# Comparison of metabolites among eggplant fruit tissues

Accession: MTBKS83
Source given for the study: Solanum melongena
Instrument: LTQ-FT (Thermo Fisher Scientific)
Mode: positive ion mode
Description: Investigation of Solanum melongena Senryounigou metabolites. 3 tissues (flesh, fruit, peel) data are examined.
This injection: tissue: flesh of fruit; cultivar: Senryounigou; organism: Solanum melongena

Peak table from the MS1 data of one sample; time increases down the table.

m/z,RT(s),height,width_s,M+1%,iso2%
1102.787,1710,1.7e3,167,-,-
235.186,1710,1.4e3,52,-,-
391.293,1710,8.8e2,44,-,-
405.203,1710,7.3e2,65,-,-
810.986,1710,6.0e2,24,-,-
198.185,1713,9.9e2,63,-,-
1103.753,1713,8.5e2,32,-,-
376.019,1716,2.0e3,38,-,-
1134.748,1716,1.4e3,76,-,-
377.044,1716,1.2e3,16,-,-
559.353,1716,1.1e3,128,-,-
1101.826,1716,1.0e3,40,-,-
117.589,1716,9.2e2,30,-,-
810.304,1716,7.1e2,30,-,-
1119.857,1721,1.0e3,71,-,-
796.475,1723,1.7e3,16,-,-
376.032,1723,1.4e3,35,-,-
1123.553,1723,1.1e3,63,-,-
794.460,1723,1.0e3,57,-,-
610.234,1723,8.5e2,131,-,-
1104.707,1726,1.2e3,24,-,-
559.343,1726,8.8e2,151,-,-
378.006,1726,5.6e2,22,-,-
565.205,1726,3.8e2,16,-,-
266.232,1729,2.7e3,43,-,-
811.465,1729,8.2e2,74,-,-
379.031,1729,6.7e2,43,-,-
1120.649,1729,6.4e2,13,-,-
1103.789,1732,8.4e2,29,-,-
1103.617,1732,7.3e2,35,-,-
1120.782,1732,7.2e2,49,-,-
625.249,1732,5.5e2,19,-,-
580.334,1734,1.6e3,13,-,-
568.314,1734,6.5e2,35,-,-
811.352,1734,6.2e2,22,-,-
235.163,1734,4.9e2,19,-,-
304.641,1737,1.4e3,57,-,-
224.186,1737,1.4e3,113,-,-
680.328,1737,1.2e3,38,-,-
380.047,1737,4.7e2,22,-,-
609.267,1739,2.3e3,217,-,-
304.648,1739,9.1e2,49,-,-
266.228,1739,7.3e2,32,-,-
189.012,1739,3.9e2,24,-,-
198.185,1742,1.2e3,52,-,-
1120.826,1742,7.7e2,14,-,-
565.229,1745,1.9e3,19,-,-
559.855,1745,5.5e2,22,-,-
249.206,1748,1.8e3,19,-,-
677.256,1748,7.0e2,19,-,-
266.236,1748,5.8e2,60,-,-
1494.442,1750,1.2e3,22,-,-
1124.556,1750,7.4e2,66,-,-
551.341,1750,6.7e2,41,-,-
236.184,1753,2.3e3,123,-,-
235.176,1753,2.2e3,41,-,-
376.012,1753,7.9e2,30,-,-
573.354,1753,7.8e2,38,-,-
236.176,1753,7.8e2,22,-,-
236.178,1753,7.3e2,57,-,-
811.329,1753,6.1e2,58,-,-
552.355,1756,8.4e2,35,-,-
1139.575,1756,7.7e2,44,-,-
1119.695,1758,2.5e3,19,-,-
377.042,1758,1.9e3,22,-,-
706.364,1758,1.6e3,27,-,-
653.319,1758,1.0e3,24,-,-
377.032,1758,6.5e2,22,-,-
810.349,1764,1.3e3,408,48,-
685.480,1764,1.0e3,14,-,-
607.266,1764,9.5e2,35,-,-
610.248,1764,9.1e2,19,-,-
610.269,1764,9.1e2,44,-,-
189.015,1764,5.9e2,33,-,-
541.282,1767,1.9e3,129,-,-
721.481,1767,9.3e2,19,-,-
609.330,1767,7.1e2,16,-,-
1132.792,1767,5.7e2,41,-,-
380.012,1767,5.2e2,19,-,-
376.019,1769,1.9e3,46,-,-
1119.602,1769,8.8e2,68,-,-
391.275,1769,7.2e2,93,-,-
379.030,1769,6.2e2,71,-,-
1124.708,1772,1.8e3,96,-,-
1118.852,1772,9.7e2,41,-,-
405.454,1772,8.1e2,88,-,-
1140.617,1775,1.1e3,49,-,-
810.460,1778,1.9e3,409,-,-
610.310,1778,8.5e2,132,-,-
377.033,1778,7.8e2,25,-,-
1123.703,1781,2.5e3,49,-,-
1123.775,1781,1.1e3,96,-,-
378.050,1781,9.1e2,25,-,-
677.256,1781,7.8e2,28,-,-
609.217,1781,5.7e2,25,-,-
188.018,1783,9.4e2,179,-,-
376.019,1786,1.7e3,22,-,-
266.233,1789,1.9e3,30,-,-
647.307,1789,1.2e3,30,-,-
1119.652,1789,1.1e3,27,-,-
1120.695,1789,1.0e3,61,-,-
469.363,1789,6.7e2,17,-,-
1124.594,1792,7.5e2,52,-,-
379.048,1792,4.7e2,30,-,-
666.321,1794,1.2e3,33,-,-
380.022,1794,1.1e3,213,-,-
405.448,1794,9.0e2,91,-,-
198.186,1794,7.2e2,33,-,-
377.044,1794,6.8e2,25,-,-
378.016,1797,1.9e3,19,-,-
236.185,1797,1.5e3,19,-,-
382.030,1800,9.7e2,68,-,-
1139.564,1800,7.0e2,34,-,-
405.209,1800,5.5e2,16,-,-
625.291,1800,5.5e2,33,-,-
550.294,1803,2.1e3,16,-,-
796.475,1803,1.5e3,58,-,-
665.318,1805,2.7e3,45,-,-
811.444,1805,1.2e3,33,-,-
1101.504,1805,6.7e2,31,-,-
696.393,1808,9.2e2,19,-,-
405.203,1808,8.5e2,44,-,-
810.984,1808,7.7e2,25,-,-
609.332,1808,4.4e2,16,-,-
679.302,1811,2.8e3,19,46,-
1147.759,1811,1.4e3,83,-,-
380.025,1811,8.7e2,22,-,-
696.327,1813,1.9e3,25,40,-
575.370,1813,1.8e3,36,55,-
688.354,1813,1.8e3,28,-,-
679.271,1813,1.4e3,30,-,-
1139.700,1813,9.5e2,79,-,-
377.032,1813,8.3e2,45,-,-
540.593,1813,8.2e2,234,81,-
304.648,1813,7.8e2,55,-,-
610.247,1813,7.4e2,94,-,-
379.030,1813,6.4e2,11,-,-
266.236,1813,6.0e2,31,-,-
469.362,1813,5.8e2,50,-,-
266.233,1816,1.8e3,25,-,-
653.317,1816,1.3e3,16,-,-
609.320,1816,7.7e2,137,-,-
1118.853,1819,9.7e2,31,-,-
1102.827,1819,8.3e2,53,-,-
198.185,1822,1.0e3,53,-,-
540.633,1822,6.3e2,23,-,-
609.268,1824,2.0e3,20,-,-
1123.733,1824,1.3e3,138,-,-
1103.756,1824,8.8e2,50,-,-
324.207,1824,7.8e2,70,-,-
1123.555,1824,7.8e2,53,82,-
378.016,1828,2.1e3,26,-,-
550.315,1828,1.9e3,14,23,-
694.345,1828,7.4e2,39,-,-
304.626,1828,5.3e2,31,-,-
379.049,1828,5.2e2,20,-,-
702.507,1831,1.4e3,31,-,-
1102.539,1831,1.0e3,53,-,-
1120.668,1831,7.5e2,17,-,-
378.055,1831,5.7e2,17,-,-
1124.600,1831,5.6e2,26,-,-
376.032,1833,1.6e3,134,-,-
611.289,1833,1.2e3,53,-,-
1101.825,1833,9.6e2,75,-,-
1140.616,1833,7.7e2,48,-,-
1119.779,1836,1.6e3,45,-,-
810.851,1836,1.0e3,254,-,-
405.204,1836,7.4e2,50,-,-
810.310,1836,6.7e2,69,-,-
626.279,1839,1.1e3,143,-,-
811.399,1839,7.2e2,28,-,-
1119.663,1839,7.1e2,28,-,-
376.019,1842,1.7e3,50,-,-
625.291,1842,6.5e2,28,-,-
721.481,1844,1.2e3,58,-,-
680.303,1844,7.8e2,17,-,-
198.185,1847,9.5e2,36,-,-
376.011,1847,6.5e2,36,-,-
679.351,1847,6.4e2,22,-,-
1124.708,1850,1.8e3,33,47,-
811.376,1850,1.4e3,93,-,-
376.048,1853,1.7e3,547,-,-
1139.574,1853,6.7e2,41,-,-
680.307,1856,1.1e3,25,-,-
647.306,1856,8.8e2,41,-,-
1119.859,1856,8.4e2,36,-,-
610.310,1856,7.3e2,61,-,-
391.294,1856,6.7e2,42,-,-
551.331,1856,5.7e2,36,-,-
266.227,1856,5.1e2,14,-,-
510.283,1858,2.3e3,11,-,-
378.016,1858,2.1e3,25,-,-
470.358,1858,1.3e3,60,-,-
811.464,1858,7.8e2,16,-,-
117.589,1858,6.9e2,28,-,-
696.326,1858,6.3e2,16,-,-
625.248,1858,6.1e2,61,-,-
391.273,1858,5.9e2,19,-,-
685.481,1861,1.4e3,69,-,-
266.234,1861,1.2e3,54,-,-
1139.742,1861,9.4e2,56,-,-
696.343,1861,7.6e2,30,-,-
1119.602,1861,6.5e2,48,-,-
236.186,1864,8.5e2,66,-,-
1118.859,1864,8.2e2,16,-,-
810.984,1864,5.0e2,14,-,-
680.357,1864,5.0e2,38,-,-
378.029,1866,1.5e3,247,35,81
1133.744,1869,2.4e3,191,-,-
551.854,1872,2.0e3,34,-,-
249.206,1872,1.4e3,47,-,-
382.029,1872,1.1e3,59,-,-
280.249,1872,6.8e2,44,-,-
743.487,1875,1.3e3,96,-,-
610.272,1875,6.6e2,22,-,-
663.335,1875,6.3e2,19,-,-
1139.614,1877,9.9e2,107,-,-
559.353,1877,9.0e2,75,-,-
711.497,1880,1.3e3,49,-,-
551.352,1883,2.2e3,232,-,-
541.283,1883,1.5e3,35,-,-
714.508,1883,9.2e2,19,-,-
266.227,1883,7.2e2,16,-,-
378.016,1885,2.2e3,24,-,-
376.019,1885,1.9e3,63,-,-
1118.638,1885,1.8e3,79,-,-
810.393,1888,1.3e3,18,73,-
663.244,1888,6.7e2,19,-,-
377.041,1891,1.9e3,68,-,-
1102.580,1891,1.1e3,156,-,-
1121.731,1891,9.5e2,46,-,-
552.309,1893,2.7e3,10,-,-
376.044,1896,2.3e3,667,-,-
269.095,1898,1.3e3,13,-,-
877.251,1898,1.2e3,13,-,-
537.108,1898,1.1e3,13,-,-
134.538,1900,2.4e3,15,-,-
134.541,1900,2.2e3,13,-,-
646.124,1900,2.2e3,15,-,-
1124.733,1900,1.5e3,24,-,-
1123.594,1900,1.2e3,153,-,-
877.305,1902,2.5e3,13,69,-
931.375,1902,2.5e3,15,-,-
646.081,1902,2.3e3,15,-,-
134.537,1902,2.0e3,15,-,-
893.349,1902,1.7e3,13,-,-
646.137,1902,1.7e3,17,-,-
300.123,1902,1.4e3,20,-,-
266.232,1904,2.3e3,79,-,-
877.385,1904,2.0e3,20,72,-
810.394,1904,1.8e3,66,79,-
269.093,1904,1.8e3,11,-,-
537.183,1904,1.8e3,11,-,-
877.435,1904,1.0e3,24,-,-
316.290,1906,2.5e3,8,-,-
316.271,1906,2.3e3,8,-,-
1494.461,1906,1.6e3,30,-,-
1124.707,1908,2.7e3,13,-,-
1139.700,1908,1.3e3,49,-,-
811.444,1908,1.2e3,120,-,-
378.016,1911,1.5e3,17,-,-
540.957,1915,7.2e2,37,-,-
812.421,1918,9.0e2,45,-,-
540.930,1918,6.8e2,18,-,-
376.019,1920,1.6e3,13,-,-
610.300,1920,1.0e3,38,-,-
198.185,1920,9.7e2,33,-,-
1119.775,1923,1.6e3,48,35,-
552.351,1923,1.1e3,13,-,-
224.186,1923,8.2e2,35,-,-
810.479,1923,7.7e2,27,55,-
376.058,1923,5.9e2,22,-,-
679.333,1926,1.9e3,27,-,-
469.346,1926,7.1e2,27,-,-
1139.575,1926,5.4e2,16,-,-
611.287,1929,1.4e3,30,-,-
1118.554,1929,1.1e3,30,-,-
608.275,1929,1.0e3,30,-,-
680.297,1929,9.2e2,30,-,-
663.243,1929,6.0e2,41,-,-
681.332,1931,1.9e3,46,-,-
811.464,1931,7.8e2,56,-,-
540.627,1931,7.5e2,54,-,-
703.511,1934,1.1e3,25,-,-
1118.898,1934,6.5e2,27,-,-
376.032,1937,1.7e3,52,-,-
663.311,1937,1.6e3,50,-,-
391.289,1937,1.3e3,14,-,-
1121.733,1937,1.2e3,30,-,-
405.198,1937,1.0e3,75,-,-
645.293,1937,8.7e2,30,-,-
1132.834,1937,5.9e2,14,-,-
664.305,1940,2.5e3,51,-,-
663.271,1940,1.1e3,42,-,-
559.353,1940,1.0e3,25,-,-
1140.707,1940,9.1e2,45,-,-
376.019,1942,2.1e3,22,-,-
376.048,1942,1.6e3,74,-,-
377.042,1942,1.4e3,16,-,-
680.347,1942,5.7e2,30,-,-
1118.632,1945,1.4e3,48,-,-
188.018,1945,7.4e2,43,-,-
1118.774,1948,2.7e3,13,-,-
610.234,1948,1.3e3,62,-,-
541.283,1948,1.2e3,16,-,-
745.503,1948,1.1e3,35,-,-
1494.459,1948,1.0e3,19,-,-
117.589,1948,7.9e2,35,-,-
380.047,1948,6.1e2,22,-,-
376.019,1950,2.0e3,30,-,-
1123.509,1950,8.6e2,65,-,-
551.331,1950,5.6e2,24,-,-
376.012,1950,4.6e2,46,-,-
609.306,1956,2.7e3,552,32,-
540.592,1956,8.9e2,46,-,-
304.647,1956,7.7e2,49,-,-
1102.829,1956,6.4e2,33,-,-
551.339,1956,6.3e2,19,-,-
663.256,1956,5.8e2,41,-,-
609.267,1959,1.9e3,130,-,-
1118.598,1959,9.6e2,154,-,-
324.207,1959,8.1e2,19,-,-
559.342,1961,7.8e2,82,-,-
377.035,1961,5.2e2,16,-,-
266.232,1964,2.2e3,41,-,-
760.512,1964,1.1e3,27,-,-
380.026,1964,7.7e2,92,-,-
541.281,1967,1.9e3,60,-,-
378.016,1967,1.9e3,62,-,-
1103.791,1967,8.3e2,57,-,-
738.509,1970,9.7e2,11,-,-
1119.601,1970,8.4e2,68,-,-
810.482,1970,7.1e2,22,-,-
1125.712,1972,7.6e2,16,-,-
608.775,1972,7.1e2,22,-,-
665.287,1975,2.7e3,33,35,-
682.311,1975,8.5e2,60,-,-
280.248,1975,4.7e2,21,-,-
378.016,1978,2.0e3,13,-,-
1102.580,1978,1.1e3,54,-,-
1139.741,1978,9.1e2,84,-,-
1140.702,1978,8.3e2,16,-,-
1119.555,1978,6.5e2,43,-,-
189.015,1980,7.6e2,19,-,-
379.030,1980,7.3e2,27,-,-
266.223,1980,6.5e2,27,-,-
376.007,1980,3.8e2,19,-,-
228.196,1983,2.5e3,19,-,-
236.186,1983,1.0e3,41,-,-
1140.618,1983,1.0e3,24,-,-
198.185,1986,1.1e3,46,-,-
665.272,1986,7.0e2,43,-,-
610.269,1986,6.4e2,54,-,-
1120.692,1988,1.0e3,21,-,-
666.337,1988,7.9e2,19,-,-
304.648,1988,5.6e2,33,-,-
1124.777,1991,8.8e2,65,-,-
1123.705,1994,2.8e3,128,63,-
391.289,1994,1.6e3,30,-,-
743.509,1994,8.7e2,22,-,-
1140.745,1994,7.8e2,41,-,-
686.484,1997,1.3e3,38,-,-
540.593,1997,9.3e2,98,109,-
266.227,1997,6.7e2,27,-,-
1103.752,1999,9.7e2,19,-,-
405.203,1999,7.3e2,65,-,-
610.300,2002,9.2e2,22,-,-
810.482,2002,6.9e2,24,-,-
608.272,2005,1.2e3,38,-,-
685.421,2005,4.3e2,14,-,-
1119.692,2007,2.3e3,22,-,-
1140.705,2007,9.7e2,25,-,-
376.058,2007,6.1e2,24,-,-
1119.778,2010,1.9e3,35,-,-
1102.749,2010,1.5e3,187,-,-
1119.858,2010,1.0e3,49,-,-
189.015,2010,7.2e2,25,-,-
198.185,2010,7.1e2,25,-,-
1125.641,2010,6.7e2,19,-,-
188.018,2016,7.5e2,13,-,-
1124.817,2016,7.1e2,16,-,-
236.179,2016,6.5e2,60,-,-
647.306,2018,2.0e3,19,-,-
1140.742,2018,6.3e2,24,-,-
378.055,2018,4.2e2,22,-,-
236.184,2021,2.4e3,255,-,-
811.464,2021,1.1e3,41,-,-
515.322,2026,2.9e3,16,-,-
377.043,2026,1.3e3,52,-,-
550.829,2026,6.5e2,27,-,-
387.181,2029,3.0e3,14,-,-
694.336,2029,2.5e3,14,-,-
267.236,2029,2.1e3,21,-,-
418.223,2029,2.0e3,13,-,-
280.248,2029,1.7e3,14,-,-
778.539,2029,1.5e3,70,-,-
1119.818,2029,1.4e3,418,-,-
1124.709,2029,1.3e3,14,-,-
665.272,2029,1.1e3,41,-,-
626.280,2029,9.0e2,19,-,-
